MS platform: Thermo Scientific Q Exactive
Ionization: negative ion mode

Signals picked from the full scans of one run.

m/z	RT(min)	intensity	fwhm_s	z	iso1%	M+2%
139.051	11.63	1.7e5	5	-	-	-
136.051	11.63	1.5e5	3	-	-	-
250.068	11.63	1.2e5	4	-	-	-
423.175	11.64	6.2e5	8	-	-	-
124.049	11.64	3.8e5	2	-	-	-
185.022	11.64	2.6e5	5	-	-	-
485.085	11.64	2.1e5	5	1	14	-
196.072	11.64	1.9e5	5	-	-	-
357.109	11.64	1.8e5	13	1	20	-
356.113	11.64	1.2e5	5	-	-	-
116.034	11.64	8.4e5	2	-	-	-
199.969	11.64	7.3e5	8	-	-	-
119.035	11.64	2.5e5	37	-	-	-
148.007	11.64	1.7e5	4	-	-	-
125.900	11.64	1.5e5	3	-	-	-
83.025	11.65	6.7e5	25	-	-	-
144.030	11.65	4.3e5	8	-	-	-
111.020	11.65	2.5e5	14	-	-	-
96.960	11.65	2.1e5	1	-	-	-
168.963	11.65	1.7e5	4	-	-	-
287.034	11.65	1.6e5	7	-	-	-
462.058	11.65	5.5e5	5	1	14	-
261.028	11.65	3.4e5	5	-	-	-
112.040	11.65	2.4e5	13	-	-	-
136.051	11.65	2.0e5	1	-	-	-
266.019	11.65	1.5e5	19	-	-	-
116.035	11.66	4.7e5	3	-	-	-
106.981	11.66	4.0e5	6	-	-	-
221.066	11.66	3.6e5	5	1	5	-
81.953	11.66	3.0e5	6	-	-	-
499.051	11.67	7.3e5	6	1	14	19
125.004	11.67	6.0e5	6	-	-	-
206.010	11.67	5.4e5	23	-	-	-
624.065	11.67	3.3e5	6	1	17	24
80.965	11.67	1.4e5	5	-	-	-
173.081	11.67	1.2e5	7	-	-	-
173.093	11.67	2.4e5	6	-	-	-
111.020	11.67	2.0e5	14	-	-	-
125.900	11.68	1.5e5	3	-	-	-
105.019	11.68	1.5e5	7	-	-	-
341.113	11.68	2.5e5	6	-	-	-
749.080	11.68	2.2e5	5	1	25	33
279.094	11.68	1.6e5	6	-	-	-
374.036	11.68	1.4e5	6	-	-	-
115.040	11.69	6.0e5	3	1	9	11
83.025	11.70	5.7e5	3	-	-	-
117.069	11.70	3.9e5	14	-	-	-
150.023	11.70	2.0e5	4	-	-	-
312.086	11.70	1.7e5	8	-	-	-
523.127	11.70	1.3e5	9	-	-	-
136.051	11.71	5.2e5	3	-	-	-
242.043	11.71	1.4e5	6	-	-	-
521.033	11.72	2.5e5	5	1	8	-
309.087	11.72	2.4e5	8	-	-	-
185.155	11.73	2.2e5	3	-	-	-
167.013	11.73	2.2e5	16	-	-	-
212.059	11.73	1.5e5	42	-	-	-
114.936	11.73	1.5e5	25	-	-	-
273.000	11.73	1.4e5	34	-	-	-
116.112	11.74	9.4e5	2	-	-	-
83.025	11.74	5.8e5	7	-	-	-
89.043	11.74	3.4e5	3	-	-	-
184.997	11.74	2.3e5	2	-	-	-
124.052	11.74	7.2e5	2	-	-	-
301.152	11.74	3.0e5	12	-	-	-
309.109	11.74	1.9e5	5	-	-	-
378.140	11.75	2.0e5	15	-	-	-
134.894	11.75	2.5e5	16	-	-	-
418.000	11.76	1.5e5	4	-	-	-
378.149	11.76	4.6e5	41	-	-	-
91.031	11.76	3.3e5	5	-	-	-
125.900	11.76	1.3e5	4	-	-	-
208.985	11.77	4.2e5	5	-	-	-
220.949	11.77	2.9e5	1	-	-	-
181.966	11.77	2.8e5	6	-	-	-
122.976	11.77	6.5e5	7	-	-	-
117.037	11.77	2.9e5	5	-	-	-
116.031	11.78	8.3e5	6	-	-	-
248.194	11.79	1.3e5	4	-	-	-
121.972	11.80	1.4e5	18	-	-	-
135.971	11.81	3.6e5	27	-	-	-
146.966	11.81	6.0e5	10	-	-	-
221.156	11.81	3.0e5	4	-	-	-
292.061	11.81	2.6e5	8	-	-	-
227.067	11.83	2.3e5	18	-	-	-
122.976	11.84	6.6e5	3	-	-	-
117.038	11.84	4.3e5	4	-	-	-
72.993	11.84	2.6e5	15	-	-	-
173.056	11.85	6.6e5	7	-	-	-
116.112	11.85	4.7e5	2	-	-	-
366.150	11.85	3.7e5	23	-	-	-
74.999	11.85	3.6e5	7	-	-	-
134.047	11.85	2.9e5	2	-	-	-
182.971	11.85	1.5e5	20	-	-	-
122.976	11.86	6.5e5	5	-	-	-
127.051	11.86	1.3e5	7	-	-	-
155.046	11.86	1.2e5	7	-	-	-
116.032	11.87	4.3e5	3	-	-	-
131.044	11.87	3.9e5	6	-	-	-
518.101	11.87	1.3e5	7	-	-	-
72.993	11.89	2.5e5	2	-	-	-
117.038	11.90	5.8e5	3	-	-	-
116.031	11.90	3.3e5	3	-	-	-
134.047	11.90	3.2e5	8	-	-	-
89.024	11.90	8.2e5	3	-	-	-
73.020	11.91	3.6e5	7	-	-	-
87.027	11.91	2.6e5	7	-	-	-
167.021	11.91	2.3e5	10	-	-	-
248.198	11.92	1.8e5	23	-	-	-
118.083	11.92	1.4e5	12	-	-	-
83.025	11.92	4.4e5	9	-	-	-
72.993	11.92	3.0e5	3	-	-	-
223.056	11.93	7.2e5	3	-	-	-
105.989	11.94	5.9e5	4	-	-	-
306.040	11.94	5.3e5	6	-	-	-
122.045	11.94	4.9e5	9	-	-	-
124.991	11.94	2.0e5	21	-	-	-
222.946	11.94	1.3e5	6	-	-	-
153.059	11.94	1.5e5	2	-	-	-
133.014	11.94	1.4e5	24	-	-	-
77.015	11.95	1.2e5	11	-	-	-
89.024	11.96	8.3e5	3	-	-	-
122.976	11.96	5.2e5	5	-	-	-
184.994	11.97	8.0e5	3	-	-	-
200.020	11.97	5.5e5	12	-	-	-
316.171	11.97	1.4e5	32	-	-	-
220.945	11.98	4.7e5	3	-	-	-
191.019	11.98	2.0e5	54	-	-	-
223.158	11.98	2.0e5	9	-	-	-
156.030	11.98	1.4e5	14	-	-	-
89.024	11.98	8.6e5	2	-	-	-
87.027	11.98	3.7e5	9	-	-	-
247.944	11.99	1.5e5	10	-	-	-
74.999	11.99	6.0e5	9	-	-	-
138.019	11.99	3.7e5	10	-	-	-
87.009	12.00	2.5e5	128	-	-	-
74.044	12.00	2.1e5	5	-	-	-
146.966	12.01	3.5e5	11	-	-	-
106.041	12.01	1.3e5	2	-	-	-
74.999	12.01	7.1e5	3	-	-	-
131.044	12.01	6.3e5	7	-	-	-
131.090	12.02	4.8e5	111	-	-	-
73.020	12.02	4.7e5	9	-	-	-
219.046	12.02	2.5e5	37	-	-	-
153.059	12.02	1.5e5	5	-	-	-
143.023	12.02	3.3e5	44	-	-	-
134.047	12.02	2.6e5	2	-	-	-
76.039	12.02	2.4e5	14	-	-	-
89.024	12.03	8.1e5	5	-	-	-
92.063	12.03	3.4e5	6	-	-	-
244.978	12.03	2.4e5	13	-	-	-
171.066	12.03	1.7e5	22	-	-	-
143.107	12.04	3.6e5	2	-	-	-
222.946	12.04	1.5e5	8	-	-	-
115.040	12.05	5.1e5	4	1	8	-
117.019	12.05	2.3e5	25	-	-	-
128.071	12.06	3.4e5	26	-	-	-
87.009	12.06	2.1e5	2	-	-	-
259.076	12.06	1.4e5	13	-	-	-
185.155	12.07	9.0e5	10	-	-	-
148.051	12.07	5.9e5	16	-	-	-
221.155	12.07	4.8e5	6	-	-	-
245.217	12.07	2.6e5	10	-	-	-
184.998	12.08	7.6e5	9	-	-	-
223.056	12.08	7.6e5	4	-	-	-
327.088	12.09	1.4e5	34	-	-	-
184.993	12.09	5.3e5	4	-	-	-
72.993	12.09	2.8e5	9	-	-	-
134.047	12.09	2.7e5	4	-	-	-
128.035	12.10	6.9e5	3	-	-	-
131.044	12.10	6.3e5	6	-	-	-
114.936	12.10	1.4e5	7	-	-	-
148.051	12.11	5.6e5	2	-	-	-
106.041	12.12	2.0e5	2	-	-	-
153.059	12.12	1.9e5	8	-	-	-
147.030	12.12	1.3e5	34	-	-	-
92.006	12.13	4.0e5	14	-	-	-
327.046	12.13	1.7e5	11	-	-	-
131.044	12.13	6.3e5	2	-	-	-
241.012	12.14	6.8e5	7	-	-	-
74.999	12.14	6.5e5	7	-	-	-
73.020	12.14	4.9e5	4	-	-	-
76.039	12.14	2.7e5	5	-	-	-
152.995	12.14	1.2e5	9	-	-	-
114.936	12.14	1.4e5	2	-	-	-
122.045	12.15	6.5e5	15	-	-	-
76.039	12.16	3.3e5	2	-	-	-
267.079	12.16	2.9e5	41	-	-	-
565.228	12.16	2.2e5	39	-	-	-
125.052	12.16	1.3e5	30	-	-	-
187.097	12.17	1.8e5	9	-	-	-
307.093	12.17	1.2e5	7	-	-	-
247.101	12.18	7.1e5	34	-	-	-
304.061	12.18	2.2e5	8	-	-	-
100.030	12.18	9.7e5	31	-	-	-
148.051	12.18	6.7e5	11	-	-	-
186.080	12.18	2.3e5	28	-	-	-
74.999	12.19	7.4e5	2	-	-	-
102.046	12.19	1.9e5	32	-	-	-
133.014	12.19	1.4e5	24	-	-	-
125.900	12.19	1.2e5	5	-	-	-
89.024	12.20	9.4e5	8	-	-	-
134.047	12.20	3.3e5	8	-	-	-
119.035	12.20	2.4e5	11	-	-	-
161.045	12.20	1.4e5	28	-	-	-
73.020	12.20	5.4e5	3	-	-	-
250.076	12.20	3.8e5	45	-	-	-
87.009	12.20	2.7e5	16	-	-	-
183.060	12.20	2.4e5	35	-	-	-
309.132	12.20	1.4e5	29	-	-	-
223.056	12.21	8.0e5	3	-	-	-
119.976	12.21	7.4e5	2	-	-	-
220.947	12.21	7.2e5	34	-	-	-
131.044	12.21	6.6e5	3	-	-	-
231.081	12.21	5.7e5	33	1	11	-
247.947	12.21	1.9e5	35	-	-	-
179.056	12.21	8.9e5	35	1	11	5
128.035	12.21	7.4e5	6	-	-	-
103.022	12.21	2.4e5	33	-	-	-
94.039	12.21	2.2e5	31	-	-	-
431.180	12.21	2.1e5	25	-	-	-
222.940	12.21	2.0e5	11	-	-	-
373.164	12.21	1.9e5	25	-	-	-
242.052	12.21	1.9e5	42	-	-	-
117.033	12.21	1.8e5	32	-	-	-
243.090	12.21	1.7e5	22	-	-	-
219.175	12.21	1.2e5	69	-	-	-
89.024	12.22	8.3e5	1	-	-	-
215.033	12.22	6.0e5	39	-	-	-
327.100	12.22	5.4e5	40	-	-	-
225.054	12.22	3.2e5	33	-	-	-
113.024	12.22	2.0e5	47	-	-	-
153.059	12.22	1.9e5	5	-	-	-
166.062	12.22	1.0e6	35	-	-	-
87.027	12.22	4.1e5	20	-	-	-
74.999	12.23	7.2e5	8	-	-	-
239.077	12.23	3.8e5	34	1	12	-
169.070	12.23	1.5e5	31	-	-	-
104.062	12.23	1.4e5	34	-	-	-
117.038	12.24	9.0e5	32	-	-	-
165.019	12.24	4.9e5	11	1	12	-
76.039	12.24	3.2e5	20	-	-	-
135.048	12.24	2.5e5	32	-	-	-
217.030	12.24	2.2e5	36	-	-	-
120.057	12.24	2.0e5	36	-	-	-
152.046	12.24	1.5e5	24	-	-	-
135.045	12.24	2.4e5	193	-	-	-
243.081	12.24	1.4e5	24	-	-	-
131.044	12.25	6.9e5	2	-	-	-
165.040	12.25	2.9e5	26	-	-	-
167.134	12.25	1.4e5	25	-	-	-
183.069	12.25	7.5e5	36	-	-	-
128.035	12.25	7.3e5	5	-	-	-
116.035	12.25	1.4e5	27	-	-	-
110.045	12.25	1.4e5	25	-	-	-
166.997	12.25	1.3e5	15	-	-	-
220.950	12.26	5.6e5	4	-	-	-
143.107	12.26	4.3e5	19	-	-	-
92.063	12.26	4.0e5	13	-	-	-
123.093	12.26	1.5e5	13	-	-	-
73.020	12.27	5.1e5	3	-	-	-
104.034	12.28	5.6e5	25	-	-	-
92.006	12.28	4.3e5	12	-	-	-
135.030	12.28	3.4e5	33	-	-	-
123.005	12.28	1.5e5	7	-	-	-
219.037	12.28	1.5e5	24	-	-	-
105.004	12.28	1.5e5	24	-	-	-
74.003	12.28	2.2e5	6	-	-	-
393.142	12.28	1.3e5	38	-	-	-
185.155	12.29	8.9e5	5	-	-	-
89.024	12.29	8.5e5	5	1	7	-
102.056	12.29	3.0e5	11	-	-	-
77.015	12.29	1.8e5	40	-	-	-
104.034	12.30	5.4e5	12	-	-	-
101.061	12.31	3.8e5	81	-	-	-
125.900	12.31	1.3e5	3	-	-	-
159.030	12.31	6.4e5	12	-	-	-
118.001	12.31	1.7e5	15	-	-	-
223.154	12.32	1.6e5	9	-	-	-
114.936	12.33	1.8e5	12	-	-	-
248.194	12.33	1.6e5	11	-	-	-
228.081	12.34	4.1e5	23	-	-	-
117.075	12.34	3.0e5	3	-	-	-
414.164	12.34	1.9e5	15	-	-	-
156.027	12.34	1.6e5	41	-	-	-
125.900	12.34	1.2e5	3	-	-	-
119.035	12.34	2.2e5	3	-	-	-
290.088	12.35	1.8e5	9	-	-	-
153.059	12.35	1.6e5	5	-	-	-
105.072	12.35	1.5e5	27	-	-	-
116.035	12.35	1.3e5	10	-	-	-
92.006	12.35	3.3e5	3	-	-	-
74.003	12.35	2.0e5	2	-	-	-
119.035	12.36	1.9e5	11	-	-	-
100.030	12.37	6.4e5	5	-	-	-
74.044	12.37	1.8e5	2	-	-	-
248.198	12.37	1.5e5	4	-	-	-
118.082	12.37	1.4e5	5	-	-	-
220.944	12.38	3.1e5	2	-	-	-
212.068	12.38	2.1e5	41	-	-	-
114.936	12.38	1.5e5	1	-	-	-
123.902	12.38	3.5e5	4	-	-	-
114.056	12.38	3.4e5	28	-	-	-
125.900	12.38	1.2e5	4	-	-	-
83.025	12.39	4.5e5	16	-	-	-
173.082	12.39	1.3e5	11	-	-	-
221.160	12.40	3.8e5	3	-	-	-
245.222	12.40	2.0e5	3	-	-	-
223.158	12.40	1.4e5	6	-	-	-
74.044	12.40	1.4e5	3	-	-	-
74.003	12.40	1.4e5	4	-	-	-
87.027	12.41	3.0e5	6	-	-	-
125.900	12.42	1.5e5	3	-	-	-
223.056	12.42	4.2e5	6	-	-	-
98.007	12.42	2.6e5	23	-	-	-
185.154	12.43	4.9e5	2	-	-	-
114.056	12.43	3.0e5	8	-	-	-
221.155	12.43	2.8e5	2	-	-	-
92.062	12.43	1.6e5	2	-	-	-
245.216	12.43	1.4e5	2	-	-	-
116.035	12.45	1.2e5	12	-	-	-
125.900	12.47	1.2e5	2	-	-	-
125.018	12.47	5.2e5	30	-	-	-
156.030	12.47	3.1e5	8	-	-	-
112.040	12.47	2.8e5	8	-	-	-
184.997	12.48	3.4e5	4	-	-	-
220.950	12.48	2.4e5	3	-	-	-
131.035	12.48	2.3e5	16	-	-	-
116.972	12.48	3.2e5	62	-	-	-
184.993	12.49	3.0e5	4	-	-	-
221.156	12.49	2.0e5	1	-	-	-
220.945	12.50	2.1e5	3	-	-	-
143.107	12.50	4.2e5	89	-	-	-
207.051	12.50	2.6e5	10	-	-	-
185.158	12.52	2.2e5	2	-	-	-
92.928	12.53	1.7e5	19	-	-	-
209.949	12.53	1.2e5	16	-	-	-
253.086	12.55	1.5e5	8	-	-	-
121.944	12.56	1.2e5	17	-	-	-
125.900	12.59	1.3e5	15	-	-	-
362.102	12.61	1.3e5	9	-	-	-
136.051	12.64	3.9e5	22	-	-	-
102.056	12.65	5.8e5	31	1	6	-
246.056	12.65	1.3e5	17	-	-	-
259.130	12.69	4.4e5	16	-	-	-
224.023	12.70	3.8e5	9	1	9	5
261.067	12.70	1.8e5	18	-	-	-
172.958	12.72	1.6e5	48	-	-	-
166.022	12.74	1.2e5	8	-	-	-
304.061	12.76	3.2e5	13	-	-	-
303.002	12.76	2.0e5	11	-	-	-
513.075	12.76	1.7e5	6	-	-	-
76.970	12.76	1.4e5	85	-	-	-
327.046	12.76	2.6e5	8	-	-	-
491.093	12.76	2.0e5	6	1	17	-
152.986	12.76	2.0e5	7	-	-	-
254.015	12.76	1.5e5	27	-	-	-
330.021	12.77	4.0e5	10	1	8	-
99.006	12.79	2.4e5	66	-	-	-
356.171	12.80	1.4e5	53	-	-	-
145.070	12.82	1.6e5	2	-	-	-
92.928	12.83	3.8e5	1	-	-	-
94.925	12.83	2.9e5	1	-	-	-
173.004	12.83	2.8e5	1	-	-	-
144.959	12.83	2.1e5	2	-	-	-
226.996	12.83	1.5e5	1	-	-	-
293.054	12.83	1.4e5	1	-	-	-
254.981	12.83	1.3e5	5	-	-	-
320.073	12.85	2.1e5	10	1	11	-
353.084	12.85	1.3e5	10	-	-	-
235.953	12.86	5.6e5	33	-	-	-
145.070	12.86	2.4e5	3	-	-	-
290.088	12.86	2.3e5	9	1	15	-
144.957	12.87	2.6e5	2	-	-	-
159.030	12.89	8.6e5	13	1	7	-
229.992	12.89	6.0e5	10	1	6	-
251.974	12.90	1.8e5	9	-	-	-
166.996	12.90	3.2e5	8	-	-	-
144.959	12.90	2.7e5	3	-	-	-
332.992	12.90	1.6e5	7	-	-	-
145.071	12.91	2.8e5	3	-	-	-
269.002	12.93	4.1e5	8	1	9	-
101.061	12.93	2.8e5	4	-	-	-
144.958	12.95	2.3e5	5	-	-	-
101.061	12.96	2.7e5	2	-	-	-
376.066	12.96	2.1e5	9	1	11	-
309.040	12.99	3.8e5	9	1	11	11
220.049	12.99	1.3e5	3	-	-	-
136.891	13.00	8.5e5	5	-	-	-
92.928	13.00	6.0e5	3	-	-	-
223.050	13.00	5.3e5	3	-	-	-
197.808	13.00	4.8e5	3	-	-	-
362.103	13.00	4.8e5	3	1	12	-
119.947	13.00	4.3e5	7	-	-	-
94.925	13.00	4.2e5	3	-	-	-
195.811	13.00	3.9e5	5	-	-	-
212.067	13.00	3.3e5	6	1	9	-
135.895	13.00	3.2e5	5	-	-	-
199.805	13.00	2.6e5	1	-	-	-
131.046	13.00	1.7e5	2	-	-	-
